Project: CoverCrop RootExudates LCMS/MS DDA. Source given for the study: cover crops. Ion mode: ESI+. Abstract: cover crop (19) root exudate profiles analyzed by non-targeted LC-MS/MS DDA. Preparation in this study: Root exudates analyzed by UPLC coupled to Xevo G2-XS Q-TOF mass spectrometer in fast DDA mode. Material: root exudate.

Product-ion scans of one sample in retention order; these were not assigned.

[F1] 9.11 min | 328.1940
267.1732:100 183.0808:44 171.0888:40 251.1454:37 171.0800:36 195.1183:25 157.0685:24 223.1514:23 155.0869:21 225.1291:15

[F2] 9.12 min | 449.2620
261.1633:100 344.1558:81 88.0478:72 343.0311:72 420.2730:61 333.1998:59 368.9857:57 171.1381:54 124.0501:53 299.2207:51

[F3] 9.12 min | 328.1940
267.1743:100 251.1526:34 251.1379:32 195.1245:28 195.1132:25 183.0821:25 171.0799:22 223.1100:20 199.1092:16 226.8289:16

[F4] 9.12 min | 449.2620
312.2498:100 193.1286:90 373.1959:86 153.0956:69 197.0234:69 431.2802:68 287.0893:65 332.2585:55 417.2752:54 112.1139:49

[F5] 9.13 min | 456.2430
315.1335:100 347.1472:96 376.1844:72 358.1607:67 445.8988:61 374.3510:58 335.1931:57 415.1934:54 121.0653:53 271.1655:53

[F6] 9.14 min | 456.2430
415.2042:100 357.1696:95 371.1808:78 119.0922:64 370.1423:58 165.1248:53 439.3238:49 287.1287:48 308.1411:48 129.0641:47

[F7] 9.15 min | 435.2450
435.2479:100 219.1534:96 252.1647:79 219.1364:73 105.0757:71 124.0936:66 220.1429:65 119.0931:63 280.1634:63 237.2020:56

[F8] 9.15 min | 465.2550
448.2979:100 309.2229:95 448.3250:86 181.1637:81 248.8164:77 344.0096:77 403.3162:77 419.3444:74 98.9895:67 183.1801:67

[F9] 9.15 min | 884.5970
884.5880:100 629.4302:33 868.4884:30 551.2971:28 636.2781:28 177.1242:26 593.3585:25 827.0245:25 870.4357:25 699.3293:23

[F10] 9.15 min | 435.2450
280.1661:100 353.1636:83 192.1455:77 435.2430:71 375.3032:70 167.0835:68 247.1499:68 417.2998:68 353.2092:58 157.0999:56

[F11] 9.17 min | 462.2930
181.0708:100 265.1677:72 434.2406:70 161.0952:66 385.2862:64 416.3222:61 291.1957:59 355.2038:55 435.1113:55 121.0317:53

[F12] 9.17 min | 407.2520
389.2671:100 367.2218:70 203.1560:54 308.3087:52 295.1441:51 327.1483:40 105.0724:38 163.1099:36 275.1894:34 279.0928:34

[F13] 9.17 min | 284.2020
185.1202:100 213.1541:57 266.1845:43 225.0768:36 284.1988:36 266.2012:31 239.0943:31 253.1053:29 239.0840:29 186.1324:28

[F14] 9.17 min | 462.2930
462.2907:100 445.2849:61 354.2047:57 257.1128:38 299.2139:36 427.3012:36 401.2967:28 357.2932:28 159.1204:27 195.1192:24

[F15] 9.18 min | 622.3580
417.2899:100 289.2299:80 531.5882:59 582.3000:58 240.0762:55 341.2124:54 533.3084:51 287.1595:46 612.2184:46 184.0836:41

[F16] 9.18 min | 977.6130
977.6069:100 961.6881:13 825.9299:9 865.3813:5 691.7979:4 972.4170:4 949.4789:3 579.8190:3 956.2083:3 602.3081:3

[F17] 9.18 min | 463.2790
463.2831:100 268.1865:38 375.2804:33 419.2449:29 321.1712:28 311.2073:28 167.0683:27 131.0532:25 329.2279:25 345.3395:23

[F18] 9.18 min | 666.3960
645.3709:100 602.3849:79 567.2845:70 198.1535:59 390.2371:58 571.4089:56 640.5308:53 481.2555:41 534.3090:41 495.2678:37

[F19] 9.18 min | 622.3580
237.1563:100 423.2018:94 529.9174:91 605.3201:77 288.0368:70 604.4028:64 337.2314:60 427.7647:57 448.1658:57 483.6753:57

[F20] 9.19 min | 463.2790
463.2827:100 315.1104:56 292.1842:47 428.3057:40 252.1801:37 446.2914:31 188.1635:30 455.1110:30 344.1825:29 363.2649:26

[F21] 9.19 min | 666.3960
500.2637:100 515.2825:94 483.3191:90 610.3226:90 281.1474:87 488.7102:84 515.1321:84 622.3240:84 372.2292:81 390.7105:81

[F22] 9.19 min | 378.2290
337.1768:100 332.2616:89 334.2746:30 335.2769:18 338.1802:14 334.2917:13 259.1776:9 171.1308:8 333.2515:8 164.0804:7

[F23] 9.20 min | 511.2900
511.2922:100 93.0806:57 453.1919:54 265.1720:49 445.8167:46 471.3153:40 364.2073:38 481.2564:34 359.2521:33 419.2525:33

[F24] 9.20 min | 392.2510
305.1463:100 305.1619:61 351.1639:43 306.1592:21 187.0739:15 237.1141:12 306.1453:11 227.1116:10 265.1830:8 352.1536:8

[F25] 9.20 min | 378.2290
337.1790:100 332.2589:92 334.2770:34 338.1844:29 333.2702:25 333.2556:14 223.1078:6 338.2223:6 126.0677:6 332.1257:5

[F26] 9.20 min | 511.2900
511.2930:100 355.3134:57 261.0780:56 467.2850:38 481.2758:38 415.2996:38 425.2734:37 289.2118:35 465.2665:32 149.1310:30

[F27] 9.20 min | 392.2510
305.1528:100 306.1554:25 351.1529:19 305.1760:10 187.0735:8 227.1076:5 353.1807:4 352.1497:3 173.0570:3 351.1739:3

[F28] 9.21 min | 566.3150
558.8242:100 286.6823:95 395.3293:80 303.1578:72 393.3615:66 556.1227:61 421.2673:59 206.1145:55 378.2366:55 285.1913:52

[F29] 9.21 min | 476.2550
353.1252:100 433.2354:92 476.2610:60 117.0965:57 276.1825:56 245.1659:52 415.2201:52 345.2949:47 433.2090:43 296.1827:42

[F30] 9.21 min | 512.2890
386.7062:100 307.3237:59 360.1817:52 453.3393:52 402.3045:51 85.0434:46 133.0761:46 241.2014:45 400.1577:45 184.0749:41

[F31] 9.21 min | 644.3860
475.2487:100 376.1927:84 599.3847:82 353.1707:71 361.1667:69 351.1636:57 459.3049:57 589.3112:57 598.3715:56 607.8827:56

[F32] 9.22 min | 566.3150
456.2606:100 135.0886:97 504.3053:89 526.3688:73 117.0925:71 469.5552:65 371.1616:59 409.0980:59 464.2282:52 469.1480:52

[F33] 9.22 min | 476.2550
433.2365:100 433.2543:56 313.2691:50 353.1266:46 352.1306:43 413.1915:38 416.2169:37 415.2893:36 440.2182:34 395.1827:31

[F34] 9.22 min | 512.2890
215.1889:100 423.3336:76 364.1815:51 218.0843:49 286.8266:49 303.2391:45 161.0677:44 431.1226:44 469.2520:39 385.3255:38

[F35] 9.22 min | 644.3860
615.8752:100 343.0869:97 426.9805:77 599.2632:74 422.1156:70 376.1830:67 239.1720:64 610.8405:62 245.1342:57 444.0985:56

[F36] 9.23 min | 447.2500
287.1720:100 107.0883:45 310.1444:41 211.0679:35 359.2431:34 265.1386:33 341.2829:32 135.1252:31 179.1480:31 338.1050:29

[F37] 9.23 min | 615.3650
271.1809:100 585.3325:81 523.3401:75 191.1330:59 379.1957:57 553.3268:56 558.3301:53 597.3812:53 203.0731:46 297.1889:46

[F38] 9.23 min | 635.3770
635.3834:100 548.3475:11 553.1956:10 211.1191:9 600.3582:8 221.0909:7 618.3808:7 374.1351:6 289.1654:6 543.3427:6

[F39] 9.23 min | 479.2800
439.2331:100 225.1399:53 351.1351:42 447.2861:39 443.3108:35 352.1472:29 351.1241:28 383.1882:25 352.1359:24 393.2649:21

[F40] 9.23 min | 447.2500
373.3309:100 171.1363:67 311.2078:59 137.1358:54 365.1925:53 202.1732:47 125.1126:44 187.1578:44 250.1702:41 411.2550:40

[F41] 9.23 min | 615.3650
615.3739:100 135.0538:10 542.8580:9 597.4222:6 597.3080:6 597.3435:6 425.2745:6 371.2365:5 542.3550:5 315.1682:5

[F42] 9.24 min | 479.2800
479.2838:100 351.1321:90 212.1329:19 357.1460:17 439.2485:15 159.1210:14 319.1726:13 225.0914:13 372.2267:13 352.1391:12

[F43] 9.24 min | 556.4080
471.3000:100 517.2554:90 405.2417:79 193.0966:68 203.1310:68 437.2493:68 473.3643:64 151.1106:60 401.1876:54 169.0803:50

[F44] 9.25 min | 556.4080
236.1651:100 512.3467:40 401.1976:39 405.2231:35 237.1725:30 274.0509:30 373.1974:29 183.1242:28 401.1852:27 357.1403:25

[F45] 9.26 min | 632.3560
460.9899:100 593.3182:79 133.0926:74 448.2459:69 592.0510:61 615.4232:60 151.1143:56 321.1970:56 551.2726:56 404.3043:55

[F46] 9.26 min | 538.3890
327.6802:100 167.1153:80 321.2610:40 135.1247:35 137.1329:35 107.0853:34 343.2634:33 399.3127:33 271.2049:32 427.2801:31

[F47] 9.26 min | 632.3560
614.4982:100 199.1306:62 565.3345:58 385.2188:54 336.2002:49 395.2700:46 614.3472:43 175.1387:42 377.1848:42 578.3493:42

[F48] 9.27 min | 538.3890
521.3090:100 497.2781:62 498.2502:60 436.2355:59 270.2074:57 443.3604:54 493.3265:47 277.1901:44 521.1984:44 211.1873:41

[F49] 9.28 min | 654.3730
357.1540:100 328.1940:94 487.0106:90 71.0881:85 619.2330:77 605.3709:72 299.1295:70 387.3036:70 406.2426:70 115.0808:64

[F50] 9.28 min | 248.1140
232.1125:100 233.1212:66 246.1371:51 125.0945:44 207.1015:42 206.0936:37 206.1043:37 234.1373:33 217.0949:30 93.0678:25

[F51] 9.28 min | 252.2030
95.0865:100 208.0968:85 170.1530:82 208.1275:60 209.1253:55 221.0574:41 236.1391:38 223.1056:36 71.0484:34 237.1239:32

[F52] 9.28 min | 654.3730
654.3756:100 412.7313:21 526.8283:17 375.2980:14 618.3350:13 221.0449:11 291.1476:10 389.6782:10 395.2314:10 267.1397:9

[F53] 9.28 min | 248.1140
232.1098:100 206.0968:84 233.1229:66 234.1238:53 234.1107:53 233.1098:47 216.1068:41 195.0803:34 234.0674:31 205.0664:30

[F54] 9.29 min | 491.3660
410.1291:100 292.1997:15 411.1339:11 369.1032:8 409.1280:6 368.1087:6 232.0817:5 411.1608:4 369.1194:4 279.1385:3

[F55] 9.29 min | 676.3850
457.7906:100 177.1177:92 570.7271:81 357.1458:78 358.6657:69 617.0983:69 508.2981:64 298.1886:59 659.3660:58 623.4078:56

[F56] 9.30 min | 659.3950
399.7820:100 307.1642:99 475.2944:74 623.4084:70 597.4177:63 147.1214:61 485.1926:57 340.2079:52 507.3027:52 651.8950:40

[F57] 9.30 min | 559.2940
542.3293:100 313.1818:55 430.2715:42 519.3237:40 357.1500:38 318.1911:37 462.7443:36 499.2775:36 387.1809:35 357.1612:34

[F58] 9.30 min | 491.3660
410.1305:100 288.1396:14 369.1005:12 246.0911:8 428.1387:7 411.1320:7 369.1168:6 408.1292:6 411.1578:6 240.2720:6

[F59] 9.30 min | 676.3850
323.2618:100 635.4055:99 550.1646:96 501.0822:79 187.1203:77 421.2361:72 381.2258:70 614.2445:68 169.1065:60 635.3855:60

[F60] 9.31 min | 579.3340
533.6522:100 464.1189:91 135.1155:77 245.0780:75 533.2756:74 539.2771:74 501.3167:72 181.0957:60 387.2923:60 539.2430:58

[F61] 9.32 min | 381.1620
340.2040:100 341.1853:57 326.1390:45 273.1575:44 295.1709:44 179.1556:41 160.0569:40 325.1225:39 346.1004:36 183.1221:35

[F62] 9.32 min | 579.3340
279.1317:100 561.4566:60 519.3313:54 337.2726:38 562.2946:37 284.2052:31 109.1000:30 496.2525:27 107.0737:26 247.0189:23

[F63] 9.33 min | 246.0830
186.0909:100 187.0952:95 187.1057:69 188.1120:20 232.0988:17 124.0906:12 172.0753:11 124.0833:11 217.1178:11 231.1036:11

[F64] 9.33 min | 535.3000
405.2621:100 241.1031:93 214.0990:70 477.2625:68 211.1217:67 131.0871:61 223.0796:53 229.1861:53 352.3162:53 253.1407:51

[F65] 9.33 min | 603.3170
449.2237:100 396.1907:44 431.2005:38 272.1198:33 553.2454:30 544.3875:25 357.1567:24 460.3205:23 363.1985:21 571.2904:20

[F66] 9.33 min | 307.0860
290.1191:100 290.1084:76 291.1104:33 275.0922:23 292.1907:22 276.1029:21 291.1284:20 236.1250:18 261.0715:12 141.0788:11

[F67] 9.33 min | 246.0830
186.0923:100 187.0989:77 124.0901:35 145.0699:19 232.1267:18 188.1020:17 205.1039:14 117.0709:9 128.0703:9 169.0424:9

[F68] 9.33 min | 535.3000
112.9981:100 221.0877:100 324.1616:91 317.2138:87 164.9325:83 263.1047:83 357.1519:80 479.2165:80 475.3922:78 486.3203:76

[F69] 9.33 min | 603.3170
274.1220:100 319.1680:93 563.2857:70 417.1852:69 481.2527:63 389.1984:48 586.4254:48 377.1560:45 267.1286:44 300.1349:43

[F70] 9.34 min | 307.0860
290.1120:100 261.0777:87 275.0869:77 291.1247:38 292.1898:22 177.0948:21 246.2253:20 67.0561:20 187.1543:17 290.2057:17

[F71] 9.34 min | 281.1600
211.1181:100 121.1074:59 266.1798:53 95.0907:51 196.0876:42 212.1076:40 236.1657:40 253.1953:37 129.0698:37 195.1069:32

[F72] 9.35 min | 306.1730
290.1130:100 275.0905:39 235.1212:25 257.2371:23 114.0281:15 152.0385:14 278.0827:11 235.1413:11 123.0435:8 228.0982:8

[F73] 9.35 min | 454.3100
103.0378:100 89.0583:37 175.0972:25 133.0899:23 454.3157:23 133.0825:21 177.1130:20 131.0770:20 147.0641:16 89.0639:14

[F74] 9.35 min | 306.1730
290.1151:100 275.0889:43 290.1032:38 261.0747:19 214.0953:11 235.1274:11 265.2399:11 161.1030:9 289.1096:9 225.9841:8

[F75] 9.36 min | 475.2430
352.1344:100 64.9044:39 351.1371:27 353.1387:19 353.1228:14 351.1228:13 302.1880:11 333.1836:11 394.1540:11 131.0996:10

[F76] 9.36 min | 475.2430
353.1350:100 352.1450:92 352.1299:61 351.1342:50 305.1729:21 351.1117:20 353.2173:20 345.8333:17 231.0632:16 111.0858:16

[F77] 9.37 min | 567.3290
357.1331:100 450.8327:94 431.2315:88 527.2609:88 181.1003:79 549.4120:79 383.2516:75 461.2767:75 386.2466:69 392.2418:67

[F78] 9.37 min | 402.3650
362.2069:100 340.3560:97 340.3701:97 340.3434:91 321.2343:84 385.2299:70 188.0325:67 232.0705:64 121.1016:63 149.1338:47

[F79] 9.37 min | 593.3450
476.2393:100 477.3317:64 453.3361:56 474.2680:39 357.1500:36 534.3758:35 576.4044:33 133.0859:31 241.0451:31 395.1957:31

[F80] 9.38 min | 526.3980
485.2286:100 445.2553:92 357.1534:91 387.9661:79 247.1711:64 269.1687:64 235.1736:57 444.3545:53 229.0921:48 147.0314:45

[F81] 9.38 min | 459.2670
336.1555:100 401.2933:77 377.1704:51 358.3103:34 378.1773:34 401.2813:31 336.1414:26 348.1780:25 351.2336:22 149.1454:21

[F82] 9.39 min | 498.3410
133.0863:100 103.0392:99 103.0448:46 207.1216:37 89.0584:25 131.0692:25 147.0698:22 177.1162:21 163.0977:21 175.1009:19

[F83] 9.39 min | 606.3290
423.2372:100 419.2126:95 451.2321:82 391.2152:58 451.2467:33 391.1984:32 452.2422:30 433.2194:30 589.3905:25 133.0853:25

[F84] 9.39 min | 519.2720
351.1344:100 479.3105:67 233.0682:63 380.2329:63 438.1819:62 167.0802:56 374.2941:56 429.2535:52 315.7675:50 380.7161:49

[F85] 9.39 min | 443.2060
317.1332:100 331.0792:40 315.1210:31 189.0204:27 81.0766:19 369.2170:14 131.0933:14 221.1452:13 370.2204:13 183.0597:13

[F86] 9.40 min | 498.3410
103.0402:100 133.0846:31 133.0925:26 89.0572:15 131.0782:15 89.0655:12 119.0776:11 131.0692:10 177.1200:9 177.1104:9

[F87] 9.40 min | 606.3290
391.2083:100 391.2242:93 419.2088:93 451.2459:80 451.2283:69 606.3340:42 465.2409:40 424.2494:40 433.2256:40 387.1783:37

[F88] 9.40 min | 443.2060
167.1036:100 317.1270:74 443.2104:54 317.1501:39 189.0120:37 331.0826:28 315.1287:27 161.1364:24 282.1520:22 316.1299:19

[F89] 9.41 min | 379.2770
89.0608:100 133.0859:45 338.1840:27 151.0974:13 133.0945:9 298.2695:9 87.0889:6 102.9696:6 87.0445:6 142.1551:6

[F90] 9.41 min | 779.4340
779.4380:100 397.3555:4 506.2419:3 771.9037:2 749.1411:2 299.1288:2 768.0776:2 716.4553:2 664.2477:2 641.3435:2

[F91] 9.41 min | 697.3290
210.0830:100 210.0936:92 411.2045:87 409.1870:84 311.1576:45 392.3057:40 309.1382:35 343.1794:32 598.2906:29 310.1363:25

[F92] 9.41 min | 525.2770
460.3258:100 247.1149:60 481.3260:50 138.0687:46 445.3222:45 452.6735:43 508.2427:39 337.1683:38 235.1658:35 245.1271:34

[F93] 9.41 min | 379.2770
89.0610:100 133.0871:73 133.0930:43 338.1825:22 89.0555:21 90.0641:14 151.0978:9 339.2079:8 339.1790:8 85.1012:7

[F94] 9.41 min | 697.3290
210.0885:100 409.1812:23 411.2009:16 309.1414:15 310.1432:11 597.2801:8 282.1435:8 597.2990:7 311.1366:7 275.2415:6

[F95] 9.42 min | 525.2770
525.2739:100 238.1504:31 210.0832:24 485.3441:20 506.3632:19 440.1284:18 238.1233:17 485.2353:15 439.2233:15 485.2868:15

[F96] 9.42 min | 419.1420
307.1260:100 327.1370:48 249.1437:46 350.2096:38 379.1857:28 303.0944:27 402.2229:25 178.0865:23 285.1219:23 361.2348:23

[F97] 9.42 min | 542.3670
103.0390:100 133.0890:42 131.0760:23 219.1281:18 177.1123:17 408.0274:16 391.2137:16 103.0474:14 339.2057:12 133.0825:11

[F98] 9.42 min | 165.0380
139.0563:100 163.0610:78 83.0566:49 124.0906:49 103.0524:33 83.0641:28 109.0465:28 91.0559:22 140.0492:22 83.9346:21

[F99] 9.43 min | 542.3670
103.0409:100 133.0875:47 89.0548:23 131.0744:22 177.1134:21 89.0639:19 385.2167:17 175.0954:16 133.0968:15 166.0947:13

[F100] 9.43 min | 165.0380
139.0605:100 115.0537:66 163.0594:65 139.0542:59 107.0359:42 140.0448:40 106.0318:30 106.9704:28 103.0613:26 79.0509:25
